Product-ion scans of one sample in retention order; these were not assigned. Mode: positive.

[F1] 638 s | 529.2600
201.064 (20), 311.124 (5), 329.148 (27), 383.181 (5), 401.207 (100), 419.199 (5), 511.271 (33)

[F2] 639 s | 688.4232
233.171 (7), 240.175 (5), 241.185 (14), 272.750 (5), 291.209 (5), 332.203 (3), 343.281 (12), 344.271 (8), 345.331 (8), 346.304 (10), 354.331 (3), 359.168 (5), 415.278 (7), 431.133 (4), 467.216 (4), 494.434 (8), 497.302 (8), 507.573 (3), 519.299 (3), 545.226 (5), 553.385 (4), 569.292 (11), 571.363 (5), 601.174 (7), 615.167 (4), 627.363 (10), 628.511 (8), 632.477 (6), 635.426 (4), 642.291 (10), 644.535 (4), 652.779 (7), 653.419 (41), 670.293 (36), 671.414 (100), 672.341 (3)

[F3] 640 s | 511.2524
183.056 (8), 201.037 (16), 220.998 (7), 293.072 (17), 311.093 (25), 329.096 (25), 377.165 (5), 383.211 (22), 393.175 (4), 395.193 (5), 401.188 (100), 403.140 (27), 421.145 (47), 439.159 (50), 465.204 (16), 467.253 (33), 475.282 (7), 492.345 (3), 493.255 (51), 494.317 (5)

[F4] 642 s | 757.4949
184.026 (5), 269.148 (9), 343.081 (74), 415.358 (3), 437.173 (100), 503.028 (6), 547.419 (3), 603.669 (13), 617.173 (3), 621.564 (3), 623.222 (7), 668.393 (4), 681.402 (3), 696.414 (3), 697.500 (5), 704.348 (5), 711.352 (7), 721.179 (5), 722.438 (18), 727.132 (7), 739.489 (42), 740.507 (26)

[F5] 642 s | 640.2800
135.080 (4), 152.002 (2), 209.116 (10), 209.988 (2), 221.116 (4), 249.117 (2), 299.315 (2), 324.817 (2), 325.276 (2), 355.282 (2), 378.078 (3), 412.863 (2), 522.058 (2), 539.261 (3), 640.280 (100)

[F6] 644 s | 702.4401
184.001 (38), 184.991 (8), 273.148 (4), 288.215 (12), 339.328 (6), 364.286 (11), 503.321 (4), 507.462 (6), 517.393 (6), 583.291 (11), 602.489 (6), 611.407 (6), 637.712 (3), 639.398 (3), 643.359 (3), 649.407 (8), 656.314 (7), 657.518 (3), 666.448 (4), 667.399 (46), 682.116 (4), 684.437 (60), 685.410 (100), 693.664 (5), 702.435 (25)

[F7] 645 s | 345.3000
203.106 (18), 226.216 (13), 233.150 (18), 240.232 (6), 241.236 (9), 242.239 (19), 243.173 (3), 249.147 (5), 271.124 (100), 285.185 (5), 299.199 (3), 307.187 (7), 313.219 (4), 317.208 (9), 327.202 (3), 327.228 (3)

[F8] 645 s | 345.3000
240.205 (33), 241.214 (54), 242.222 (100), 271.098 (25), 327.159 (10)

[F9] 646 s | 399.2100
119.085 (86), 120.089 (41), 121.028 (8), 121.092 (12), 133.064 (5), 148.003 (3), 149.023 (7), 213.054 (100), 285.140 (33), 329.163 (8), 361.239 (6), 363.212 (5), 367.165 (6), 379.658 (3)

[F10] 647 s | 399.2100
119.043 (100), 120.020 (63), 121.040 (17), 249.107 (4), 263.101 (4), 264.104 (11), 265.140 (12), 279.094 (4), 285.118 (24), 299.131 (15), 329.126 (15), 353.188 (8), 355.233 (5), 361.282 (3), 363.203 (11), 381.230 (24), 382.274 (4)

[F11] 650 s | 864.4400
265.137 (3), 365.273 (5), 379.042 (3), 433.128 (3), 591.286 (5), 653.608 (11), 679.555 (21), 747.928 (3), 759.438 (10), 763.496 (5), 777.527 (4), 788.377 (5), 790.416 (4), 808.310 (4), 811.536 (4), 828.559 (4), 829.516 (23), 834.561 (3), 846.420 (31), 847.581 (100), 848.322 (4)

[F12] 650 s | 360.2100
135.080 (11), 136.084 (8), 161.096 (18), 162.099 (19), 163.102 (8), 191.106 (63), 192.110 (100), 193.112 (72), 283.160 (4)

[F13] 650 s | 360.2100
191.079 (62), 192.084 (100), 193.088 (73), 316.279 (3), 325.144 (4)

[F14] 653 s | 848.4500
222.195 (21), 373.245 (9), 383.142 (27), 388.168 (9), 415.199 (47), 416.303 (86), 417.432 (42), 432.360 (47), 433.294 (100), 434.357 (60), 452.272 (10), 453.316 (9), 454.250 (15), 461.218 (8), 474.149 (17), 517.287 (10), 525.093 (12), 533.320 (11), 579.193 (12), 649.602 (13), 663.420 (23), 711.098 (15), 713.889 (11), 736.527 (9), 742.543 (28), 747.517 (37), 760.463 (20), 761.624 (49), 768.353 (13), 770.673 (9), 776.531 (9), 793.465 (14), 812.408 (9), 813.751 (11), 830.418 (41), 831.464 (16)

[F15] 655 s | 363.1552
195.071 (3), 235.166 (5), 241.058 (7), 247.140 (7), 249.113 (8), 250.954 (3), 257.211 (3), 263.125 (21), 289.171 (12), 291.183 (3), 292.201 (4), 293.197 (10), 300.214 (12), 303.160 (5), 307.104 (76), 317.137 (14), 318.235 (3), 321.244 (5), 327.156 (14), 331.181 (7), 333.259 (8), 335.236 (8), 344.261 (8), 345.170 (100), 346.294 (14)

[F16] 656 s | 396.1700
133.064 (5), 135.080 (25), 161.096 (21), 173.096 (4), 191.106 (50), 229.080 (100), 322.243 (3)

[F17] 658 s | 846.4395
281.200 (6), 415.216 (80), 432.261 (100), 531.366 (3), 661.817 (12), 677.330 (3), 695.266 (4), 732.090 (5), 739.447 (3), 786.231 (4), 811.878 (18), 828.844 (10), 829.639 (4), 836.922 (9)

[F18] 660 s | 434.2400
209.115 (4), 210.186 (4), 229.062 (9), 266.144 (3), 299.112 (4), 300.144 (4), 323.109 (22), 359.150 (5), 399.252 (6), 403.153 (7), 416.274 (16), 417.208 (100)

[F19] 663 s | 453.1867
210.141 (21), 226.187 (11), 227.135 (15), 243.283 (4), 244.238 (9), 319.057 (5), 367.131 (11), 393.189 (6), 417.388 (8), 423.336 (5), 435.300 (100), 436.339 (17)

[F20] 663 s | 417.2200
119.085 (100), 120.089 (60), 121.092 (17)

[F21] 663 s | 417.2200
91.078 (4), 119.055 (100), 120.049 (69), 121.058 (20), 127.001 (7), 127.988 (4), 133.013 (5), 134.017 (4), 278.120 (4), 279.085 (8), 295.100 (4), 296.129 (16), 297.111 (26), 399.268 (5)

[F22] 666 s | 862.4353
208.006 (9), 263.251 (8), 284.121 (8), 424.358 (11), 511.463 (8), 617.312 (8), 619.445 (8), 649.610 (11), 650.670 (9), 651.579 (32), 655.610 (8), 663.615 (10), 677.669 (92), 681.205 (8), 690.797 (10), 729.794 (12), 732.369 (8), 740.384 (9), 749.185 (17), 764.695 (11), 773.797 (7), 774.615 (8), 775.577 (28), 782.328 (13), 786.609 (11), 799.004 (16), 800.351 (9), 802.305 (10), 811.396 (8), 827.401 (100), 828.123 (9), 832.129 (25), 834.400 (13), 844.791 (80), 845.623 (62), 854.300 (9)

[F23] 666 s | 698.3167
106.065 (19), 132.044 (100), 150.055 (88), 225.101 (4), 249.066 (13), 251.082 (4), 263.082 (3), 269.092 (12), 297.159 (5), 323.138 (43), 341.149 (23)

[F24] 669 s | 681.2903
243.096 (7), 249.034 (5), 269.066 (12), 287.083 (19), 297.147 (6), 323.141 (19), 341.143 (35), 359.095 (3), 413.219 (20), 431.267 (4), 446.256 (6), 458.191 (10), 472.211 (93), 490.211 (35), 500.282 (3), 544.282 (68), 562.267 (17), 565.275 (100), 591.252 (4), 609.252 (20), 637.347 (28), 663.337 (11), 669.921 (6)

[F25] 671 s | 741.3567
201.055 (8), 323.114 (6), 329.113 (4), 341.115 (4), 401.193 (13), 419.205 (3), 451.154 (13), 469.205 (4), 523.253 (7), 535.239 (3), 541.246 (27), 595.348 (3), 607.331 (8), 651.295 (100), 669.290 (46), 697.380 (21), 705.353 (6), 706.292 (4), 723.357 (24)

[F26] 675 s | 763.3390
184.011 (17), 185.018 (4), 227.154 (15), 493.344 (6), 564.458 (4), 577.570 (13), 578.556 (83), 609.978 (3), 613.877 (3), 636.038 (3), 649.183 (4), 657.835 (7), 665.567 (4), 701.990 (4), 703.127 (6), 711.035 (4), 719.475 (4), 724.132 (3), 727.415 (5), 728.472 (15), 733.198 (10), 744.801 (6), 745.583 (35), 746.461 (100), 747.131 (10), 755.019 (35)

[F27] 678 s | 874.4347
227.231 (19), 228.222 (5), 432.354 (4), 559.218 (13), 601.478 (5), 602.410 (5), 614.608 (10), 636.636 (5), 656.374 (4), 677.050 (4), 689.646 (29), 717.205 (5), 737.466 (5), 738.572 (7), 741.454 (6), 755.485 (5), 761.245 (5), 765.364 (5), 768.572 (8), 773.564 (11), 787.548 (9), 795.218 (27), 801.495 (4), 802.537 (4), 811.588 (4), 812.766 (8), 821.514 (15), 822.117 (6), 828.510 (5), 834.752 (5), 839.422 (34), 843.669 (4), 844.387 (5), 856.666 (52), 857.352 (100), 865.496 (12)

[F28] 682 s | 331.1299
83.055 (7), 174.974 (55), 180.968 (5), 226.986 (8), 231.016 (34), 249.172 (5), 267.180 (6), 271.194 (5), 275.047 (100), 285.130 (9), 295.168 (5), 303.174 (7), 312.177 (8), 313.156 (48), 314.191 (3)

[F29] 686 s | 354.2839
103.065 (100), 175.059 (75), 337.150 (44)

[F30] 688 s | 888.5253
282.959 (91), 283.951 (14), 462.527 (3), 583.359 (4), 605.676 (9), 606.657 (15), 627.668 (21), 628.609 (100), 629.480 (7), 645.669 (4), 646.604 (8), 689.579 (4), 703.722 (9), 723.380 (3), 729.644 (3), 752.518 (5), 753.369 (3), 765.635 (3), 797.456 (5), 801.566 (4), 807.494 (3), 810.760 (4), 817.679 (7), 828.407 (5), 835.596 (5), 852.550 (4), 853.520 (23), 858.700 (3), 862.057 (3), 870.472 (18), 871.453 (25)

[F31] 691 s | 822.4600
732.419 (4), 733.421 (10), 787.490 (4), 804.515 (25), 805.482 (100)

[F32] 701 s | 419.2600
119.085 (11), 120.089 (9), 135.080 (48), 136.084 (16), 161.095 (5), 173.095 (9), 174.099 (6), 191.106 (94), 192.110 (100), 201.114 (4), 202.113 (4), 209.117 (68), 210.120 (63), 251.162 (7), 252.167 (11), 307.106 (4), 349.234 (4), 363.172 (6), 383.195 (55), 393.470 (3), 402.335 (3), 402.985 (4), 405.494 (3)

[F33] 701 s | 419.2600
191.060 (16), 192.084 (18), 209.064 (33), 210.066 (30), 251.129 (62), 252.130 (100), 341.134 (5), 342.154 (30), 360.196 (3), 363.161 (10), 383.189 (4), 384.197 (28), 401.156 (5), 402.200 (14)

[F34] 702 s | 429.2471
119.061 (13), 129.007 (4), 133.057 (16), 179.081 (5), 197.058 (4), 215.061 (100), 233.077 (5), 279.092 (12), 283.165 (10), 343.139 (12), 355.172 (6), 393.212 (3), 411.182 (25)

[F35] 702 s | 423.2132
210.203 (6), 273.093 (4), 293.092 (10), 294.124 (8), 311.042 (3), 324.355 (5), 325.382 (4), 335.232 (4), 341.205 (3), 349.273 (9), 352.298 (7), 363.190 (9), 366.213 (5), 367.160 (10), 370.318 (3), 376.309 (4), 377.199 (21), 378.240 (6), 379.225 (8), 381.146 (3), 385.196 (8), 386.270 (4), 387.229 (19), 388.320 (39), 391.234 (8), 393.195 (5), 395.283 (7), 404.245 (15), 405.221 (100), 406.296 (66), 423.209 (85)

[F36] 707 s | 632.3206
135.012 (10), 419.219 (15), 447.222 (3), 503.250 (4), 519.174 (3), 520.255 (5), 521.255 (100), 521.907 (4), 571.128 (43), 571.888 (13), 597.276 (35), 614.632 (29), 615.405 (11), 623.201 (75), 623.933 (12)

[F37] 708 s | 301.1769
173.174 (6), 193.168 (3), 213.077 (4), 217.048 (5), 227.125 (5), 231.095 (7), 240.198 (4), 241.177 (7), 243.141 (5), 245.117 (15), 255.156 (38), 257.165 (6), 259.189 (10), 265.230 (7), 273.165 (23), 282.214 (7), 283.146 (100), 284.170 (4)

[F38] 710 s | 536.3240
115.075 (100), 149.044 (9), 157.086 (4), 167.055 (4), 184.073 (4), 189.094 (4), 281.050 (13), 299.061 (29), 344.976 (6), 359.024 (4), 415.036 (7), 460.946 (5), 520.917 (28)

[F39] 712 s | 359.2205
105.068 (4), 107.049 (7), 121.064 (5), 133.064 (8), 133.089 (4), 135.080 (37), 136.083 (5), 145.064 (5), 161.096 (16), 162.099 (14), 169.086 (5), 173.095 (14), 183.087 (4), 191.106 (79), 192.110 (100), 221.152 (6), 224.072 (3), 238.049 (16), 239.102 (4), 245.149 (9), 251.160 (12), 265.121 (5), 276.769 (4), 287.005 (8), 289.004 (12), 303.229 (16), 313.138 (6), 313.181 (6), 313.213 (6), 321.239 (54), 323.146 (6), 323.202 (7), 341.209 (23)

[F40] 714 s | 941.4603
201.057 (3), 323.082 (7), 329.100 (3), 401.181 (15), 451.148 (9), 523.228 (5), 529.274 (11), 541.251 (15), 601.325 (17), 607.413 (4), 651.277 (21), 669.297 (9), 705.365 (4), 723.327 (9), 735.446 (6), 741.379 (19), 807.413 (19), 825.436 (3), 833.393 (4), 843.431 (4), 851.401 (100), 852.038 (3), 869.394 (39), 897.500 (40), 905.452 (6), 923.433 (26)

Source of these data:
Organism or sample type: Homo sapiens
Acquired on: LTQ Orbitrap Velos
Preparation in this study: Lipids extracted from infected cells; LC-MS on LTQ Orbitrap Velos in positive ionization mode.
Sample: method: lipidomics, positive ionization, LTQ Orbitrap Velos; time: 48 h post-infection; treatment: icSARS-CoV delta ORF6 mutant infection; dose: MOI 5; strain: 2B4; material: cells
Project: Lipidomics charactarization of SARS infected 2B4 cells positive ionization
